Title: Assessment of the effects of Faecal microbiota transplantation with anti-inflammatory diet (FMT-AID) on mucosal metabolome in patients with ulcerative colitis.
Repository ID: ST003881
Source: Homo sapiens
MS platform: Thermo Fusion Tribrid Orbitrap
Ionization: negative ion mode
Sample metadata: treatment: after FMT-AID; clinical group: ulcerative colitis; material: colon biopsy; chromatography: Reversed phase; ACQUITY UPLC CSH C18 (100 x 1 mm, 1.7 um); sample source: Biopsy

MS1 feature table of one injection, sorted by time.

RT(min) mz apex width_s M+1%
8.86 183.066 6.1e3 14 -
8.89 248.980 9.4e4 12 -
8.89 445.151 3.3e4 12 -
8.89 129.936 2.1e4 73 -
8.89 409.223 1.2e4 14 -
8.89 289.166 1.2e4 7 -
8.89 266.538 1.0e4 75 -
8.89 374.907 9.9e3 43 -
8.89 145.942 9.6e3 68 -
8.89 246.062 8.8e3 11 -
8.92 268.109 7.3e4 7 -
8.92 223.098 6.8e4 9 13
8.92 378.204 5.5e4 7 -
8.92 357.141 4.7e4 7 -
8.92 239.129 4.4e4 9 -
8.92 91.013 4.2e4 20 -
8.92 246.075 3.6e4 73 -
8.92 381.102 3.2e4 7 -
8.92 385.187 3.2e4 7 -
8.92 304.085 2.8e4 7 -
8.92 399.061 2.3e4 7 -
8.92 169.014 1.1e4 73 -
8.92 236.026 1.0e4 62 -
8.92 257.919 9.6e3 60 -
8.92 116.942 9.0e3 39 -
8.95 102.957 6.3e4 89 -
8.95 407.208 6.3e4 7 -
8.95 232.561 4.1e4 114 -
8.95 329.191 3.6e4 7 -
8.95 240.051 3.1e4 12 -
8.95 153.019 3.0e4 62 -
8.95 339.182 2.2e4 7 -
8.95 302.197 2.0e4 12 -
8.95 472.238 2.0e4 14 -
8.95 213.015 1.9e4 50 -
8.95 299.919 1.6e4 75 -
8.95 148.939 1.3e4 89 -
8.95 260.902 1.2e4 83 -
8.95 181.087 1.0e4 48 -
8.95 520.910 1.0e4 39 -
8.95 345.228 9.8e3 11 -
8.95 209.118 8.4e3 16 -
8.95 159.947 7.2e3 20 -
8.98 104.954 2.2e4 85 -
8.98 227.090 2.1e4 7 -
8.98 374.255 2.0e4 7 -
8.98 183.103 1.8e4 32 -
8.98 316.213 1.8e4 12 -
8.98 413.218 1.6e4 20 -
8.98 141.092 1.4e4 7 -
8.98 300.902 1.3e4 71 -
8.98 84.990 1.3e4 57 -
8.98 154.990 1.3e4 7 -
8.98 232.932 1.1e4 96 -
8.98 375.157 9.3e3 11 -
9.01 140.986 6.9e4 204 -
9.01 166.051 5.6e4 12 -
9.01 469.246 4.4e4 11 27
9.01 446.906 4.1e4 60 -
9.01 213.113 3.3e4 18 -
9.01 477.141 2.9e4 9 -
9.01 514.893 2.4e4 48 -
9.01 357.109 1.6e4 7 -
9.01 508.877 1.6e4 64 -
9.01 394.891 1.5e4 66 -
9.01 368.890 1.4e4 52 -
9.01 413.255 1.3e4 25 -
9.01 324.882 8.2e3 23 -
9.01 159.979 8.0e3 55 -
9.04 367.213 7.3e4 23 23
9.04 341.114 6.5e4 12 21
9.04 431.135 6.2e4 9 -
9.04 253.108 5.4e4 11 -
9.04 272.187 4.7e4 7 -
9.04 322.115 3.2e4 218 -
9.04 209.082 3.2e4 14 -
9.04 395.183 2.8e4 7 -
9.04 452.923 2.6e4 50 -
9.04 283.155 2.5e4 16 -
9.04 287.150 2.5e4 11 -
9.04 396.891 2.4e4 67 -
9.04 479.156 2.0e4 16 -
9.04 306.919 1.8e4 57 -
9.04 200.072 1.7e4 9 -
9.04 464.879 1.2e4 34 -
9.04 183.030 1.1e4 124 -
9.04 257.049 1.1e4 69 -
9.04 582.881 1.0e4 34 -
9.04 255.033 9.8e3 60 -
9.04 205.087 7.7e3 20 -
9.04 240.081 7.3e3 53 -
9.04 197.118 7.3e3 18 -
9.07 378.919 9.3e4 73 -
9.07 504.181 7.0e4 7 33
9.07 286.130 4.3e4 7 -
9.07 435.225 3.8e4 7 -
9.07 408.206 2.6e4 9 -
9.07 498.290 1.6e4 34 -
9.07 215.051 1.5e4 7 -
9.07 112.988 1.2e4 57 -
9.07 68.996 1.0e4 103 -
9.07 576.864 9.9e3 52 -
9.07 286.970 9.3e3 75 -
9.07 104.929 8.6e3 9 -
9.07 420.907 8.6e3 7 -
9.07 133.050 8.5e3 11 -
9.10 385.223 9.9e4 7 -
9.10 327.135 5.4e4 7 -
9.10 198.932 2.8e4 75 -
9.10 436.246 2.7e4 7 -
9.10 179.071 2.3e4 11 -
9.10 421.271 2.1e4 7 -
9.10 197.020 2.0e4 9 -
9.10 417.213 1.8e4 7 -
9.10 390.874 1.5e4 55 -
9.10 259.934 1.1e4 224 -
9.10 429.195 1.1e4 32 -
9.10 328.890 9.1e3 55 -
9.13 325.166 1.0e5 9 -
9.13 190.928 9.3e4 101 -
9.13 260.916 4.4e4 92 -
9.13 384.936 4.1e4 62 -
9.13 313.202 2.8e4 11 -
9.13 401.088 2.8e4 7 -
9.13 203.129 2.3e4 20 -
9.13 326.903 2.0e4 69 -
9.13 237.112 1.6e4 12 -
9.13 330.899 1.4e4 66 -
9.13 458.862 1.3e4 50 -
9.13 517.172 1.3e4 18 -
9.13 273.171 1.2e4 25 -
9.13 365.197 1.2e4 16 -
9.13 102.938 7.8e3 27 -
9.13 398.887 7.5e3 37 -
9.16 316.948 9.4e4 66 -
9.16 417.156 8.6e4 12 24
9.16 431.171 7.7e4 5 -
9.16 362.172 4.0e4 7 -
9.16 328.904 3.6e4 64 -
9.16 289.070 2.7e4 7 -
9.16 255.073 1.8e4 9 -
9.16 267.088 1.3e4 14 -
9.16 315.218 1.3e4 7 -
9.16 224.057 1.2e4 7 -
9.16 213.964 1.1e4 85 -
9.16 383.208 9.7e3 37 -
9.16 299.259 8.3e3 20 -
9.19 225.150 4.1e4 7 -
9.19 237.114 4.0e4 9 -
9.19 91.013 3.6e4 27 -
9.19 625.262 3.0e4 9 -
9.19 238.932 2.3e4 57 -
9.19 226.966 2.2e4 98 -
9.19 322.887 1.9e4 89 -
9.19 257.176 1.4e4 19 -
9.19 287.612 1.3e4 66 -
9.19 552.367 1.2e4 23 -
9.19 125.035 1.1e4 293 -
9.19 267.124 1.0e4 9 -
9.19 311.935 9.2e3 41 -
9.19 331.177 9.0e3 16 -
9.22 187.007 9.6e4 96 -
9.22 289.106 8.7e4 7 -
9.22 357.093 6.3e4 7 -
9.22 357.062 5.0e4 9 -
9.22 203.002 4.0e4 64 -
9.22 297.171 3.0e4 11 -
9.22 371.244 2.7e4 13 -
9.22 199.134 2.5e4 11 -
9.22 143.071 2.2e4 210 -
9.22 172.080 1.7e4 12 -
9.22 246.577 9.6e3 12 -
9.22 259.192 8.3e3 13 -
9.22 111.009 8.2e3 14 -
9.22 254.054 8.1e3 12 -
9.25 227.129 5.2e4 14 -
9.25 353.197 3.7e4 9 -
9.25 267.160 3.2e4 21 -
9.25 297.135 2.9e4 13 -
9.25 403.089 2.8e4 9 -
9.25 221.118 1.9e4 21 -
9.25 201.056 1.6e4 7 -
9.28 437.216 8.1e4 11 24
9.28 281.125 4.9e4 14 -
9.28 389.174 4.7e4 7 -
9.28 453.132 4.5e4 14 -
9.28 431.229 3.3e4 7 -
9.28 367.159 2.9e4 44 -
9.28 317.101 2.6e4 9 -
9.28 415.234 2.2e4 7 -
9.28 405.205 2.0e4 11 -
9.28 505.203 2.0e4 11 -
9.28 271.155 1.9e4 21 -
9.28 279.124 1.8e4 9 -
9.28 359.171 1.7e4 9 -
9.28 295.119 1.6e4 7 -
9.28 262.912 1.6e4 82 -
9.28 455.130 1.6e4 13 -
9.28 188.952 1.3e4 11 -
9.28 375.275 1.2e4 69 -
9.28 307.028 1.2e4 84 -
9.28 159.947 1.0e4 14 -
9.31 209.155 1.0e5 7 -
9.31 272.187 5.8e4 7 -
9.31 321.132 5.8e4 7 -
9.31 327.130 5.5e4 14 -
9.31 294.184 4.9e4 7 -
9.31 393.228 4.7e4 12 -
9.31 279.160 4.3e4 9 -
9.31 327.218 3.8e4 19 -
9.31 329.114 2.8e4 11 -
9.31 257.140 2.6e4 16 -
9.31 286.203 2.3e4 12 -
9.31 480.151 2.1e4 20 -
9.31 537.326 1.9e4 27 -
9.31 114.990 1.3e4 359 -
9.31 429.250 1.1e4 9 -
9.34 239.093 1.0e5 7 -
9.34 177.092 6.8e4 9 -
9.34 293.180 3.1e4 28 -
9.34 451.245 3.0e4 9 -
9.34 451.232 2.3e4 16 -
9.34 449.230 1.6e4 7 -
9.34 180.067 1.3e4 14 -
9.34 289.148 1.1e4 27 -
9.34 325.097 1.1e4 7 -
9.34 145.942 9.2e3 12 -
9.34 497.295 8.6e3 18 -
9.34 102.938 8.2e3 14 -
9.37 471.242 7.7e4 30 28
9.37 462.299 5.4e4 23 -
9.37 513.275 4.8e4 27 -
9.37 419.205 4.0e4 7 -
9.37 209.082 3.6e4 9 -
9.37 464.315 2.7e4 21 -
9.37 258.916 2.5e4 91 -
9.37 333.207 2.5e4 11 -
9.37 130.929 1.5e4 44 -
9.37 469.227 1.4e4 36 -
9.37 353.146 1.4e4 7 -
9.37 301.166 1.3e4 12 -
9.37 224.062 1.3e4 59 -
9.37 369.174 1.2e4 27 -
9.37 255.160 1.2e4 27 -
9.37 314.168 1.2e4 25 -
9.37 828.573 1.2e4 7 -
9.37 302.634 1.2e4 23 -
9.37 451.283 1.1e4 14 -
9.37 375.185 1.1e4 11 -
9.37 427.216 1.1e4 9 -
9.37 747.567 1.1e4 9 -
9.37 546.282 9.8e3 20 -
9.37 345.229 8.8e3 7 -
9.40 826.561 8.3e4 18 -
9.40 411.239 7.8e4 7 -
9.40 513.246 5.5e4 5 -
9.40 397.221 3.2e4 9 -
9.40 804.578 2.8e4 19 42
9.40 163.076 1.8e4 7 -
9.40 206.065 1.6e4 9 -
9.40 218.963 1.2e4 23 -
9.40 117.925 1.1e4 107 -
9.43 267.114 4.4e4 9 -
9.43 223.134 3.2e4 12 -
9.43 195.103 2.3e4 9 -
9.46 227.048 8.2e4 7 -
9.46 420.229 6.0e4 7 -
9.46 270.077 5.1e4 7 -
9.46 795.504 4.9e4 7 50
9.46 413.223 4.9e4 12 -
9.46 185.118 4.3e4 9 -
9.46 420.281 3.1e4 7 -
9.46 233.118 1.5e4 11 -
9.46 341.161 1.1e4 7 -
9.46 459.223 1.1e4 7 -
9.49 191.108 5.7e4 14 -
9.49 105.062 3.6e4 9 -
9.49 280.062 2.8e4 11 -
9.49 394.297 2.4e4 7 -
9.49 105.188 2.4e4 7 -
9.49 105.063 1.7e4 9 -
9.49 105.313 1.6e4 7 -
9.49 421.199 1.5e4 7 -
9.49 358.213 1.4e4 7 -
9.49 472.222 1.4e4 7 -
9.49 318.353 1.0e4 7 -
9.52 420.160 5.3e4 7 -
9.52 289.088 4.0e4 7 -
9.52 311.186 3.5e4 16 -
9.52 207.139 2.1e4 7 -
9.52 374.259 1.9e4 9 -
9.52 420.286 1.9e4 9 -
9.52 420.296 1.6e4 7 -
9.52 478.255 1.0e4 7 -
9.55 459.202 4.6e4 7 -
9.55 315.181 3.2e4 11 -
9.55 420.191 2.3e4 9 -
9.55 714.453 2.1e4 12 41
9.55 450.261 1.0e4 14 -
9.55 462.260 9.4e3 9 -
9.58 329.153 8.1e4 7 -
9.58 377.158 7.2e4 7 -
9.58 295.109 6.3e4 7 -
9.58 227.129 6.0e4 14 -
9.58 287.223 5.9e4 14 -
9.58 195.139 4.8e4 7 -
9.58 220.147 4.7e4 7 -
9.58 310.156 3.1e4 9 -
9.58 255.080 3.0e4 7 -
9.58 209.155 2.3e4 12 -
9.58 393.101 2.2e4 7 -
9.58 409.112 1.9e4 9 -
9.58 323.186 1.0e4 12 -
9.60 371.139 6.6e4 9 -
9.60 311.081 6.5e4 9 -
9.60 249.099 6.4e4 9 -
9.60 603.339 6.3e4 7 -
9.60 397.260 5.7e4 16 23
9.60 210.077 5.6e4 7 -
9.60 417.144 4.9e4 12 -
9.60 407.115 4.8e4 9 -
9.60 347.130 4.6e4 7 -
9.60 293.166 4.2e4 7 -
9.60 356.160 2.6e4 9 -
9.60 504.202 2.5e4 14 -
9.60 337.166 2.4e4 14 -
9.60 372.152 2.2e4 7 -
9.60 217.145 1.8e4 9 -
9.60 434.134 1.8e4 7 -
9.60 299.186 1.2e4 12 -
9.60 281.176 1.2e4 36 -
9.63 355.249 4.8e4 16 -
9.63 244.138 2.9e4 7 -
9.63 325.202 2.7e4 16 -
9.63 211.134 2.6e4 20 -
9.63 339.182 2.0e4 12 -
9.63 269.176 1.3e4 25 -
9.66 169.123 6.2e4 7 -
9.66 377.233 2.9e4 23 -
9.66 307.192 2.3e4 7 -
9.66 445.148 1.3e4 9 -
9.66 100.926 1.3e4 121 -
9.66 269.212 1.2e4 7 -
9.66 392.208 1.1e4 9 -
9.69 179.071 4.6e4 11 -
9.69 311.136 4.4e4 5 -
9.69 255.121 4.1e4 7 -
9.69 255.160 2.7e4 14 -
9.69 331.249 2.5e4 12 -
9.69 297.171 2.3e4 9 -
9.69 307.155 2.3e4 14 -
9.69 172.958 1.8e4 20 -
9.69 498.289 1.5e4 46 -
9.69 326.234 1.5e4 9 -
9.69 130.929 1.4e4 21 -
9.69 449.173 1.3e4 9 -
9.69 169.087 1.3e4 59 -
9.69 333.135 1.2e4 75 -
9.69 452.278 1.0e4 12 -
9.69 329.197 1.0e4 18 -
9.69 138.056 9.8e3 14 -
9.72 295.192 6.2e4 9 -
9.72 379.249 5.2e4 20 29
9.72 227.165 4.1e4 7 -
9.72 357.265 3.7e4 18 -
9.72 247.170 3.0e4 9 -
9.72 295.155 3.0e4 11 -
9.72 193.100 2.1e4 37 -
9.72 411.275 2.0e4 9 -
9.72 430.317 2.0e4 7 -
9.72 259.192 1.6e4 18 -
9.72 159.947 1.1e4 9 -
9.72 394.175 9.7e3 20 -
9.75 331.192 6.0e4 9 -
9.75 383.184 2.8e4 9 -
9.75 315.197 2.3e4 16 -
9.75 476.182 1.7e4 18 -
9.78 213.150 5.3e4 9 -
9.78 213.015 9.4e3 11 -
9.81 535.266 8.3e4 7 -
9.81 349.202 4.0e4 14 -
9.81 351.181 1.9e4 11 -
9.81 325.097 1.2e4 7 -
9.81 197.118 1.2e4 7 -
9.81 201.113 1.2e4 12 -
9.84 267.123 6.8e4 7 -
9.84 464.302 3.6e4 5 -
9.84 297.207 1.5e4 7 -
9.87 426.217 9.1e4 7 -
9.87 222.077 6.3e4 7 -
9.87 381.265 5.8e4 21 27
9.87 173.538 5.4e4 23 -
9.87 311.186 4.8e4 9 -
9.87 249.113 2.9e4 11 -
9.87 337.151 2.7e4 12 -
9.87 291.146 2.6e4 7 -
9.87 325.195 1.1e4 21 -
9.90 387.287 8.9e4 7 -
9.90 257.176 7.0e4 14 -
9.90 241.145 6.9e4 11 -
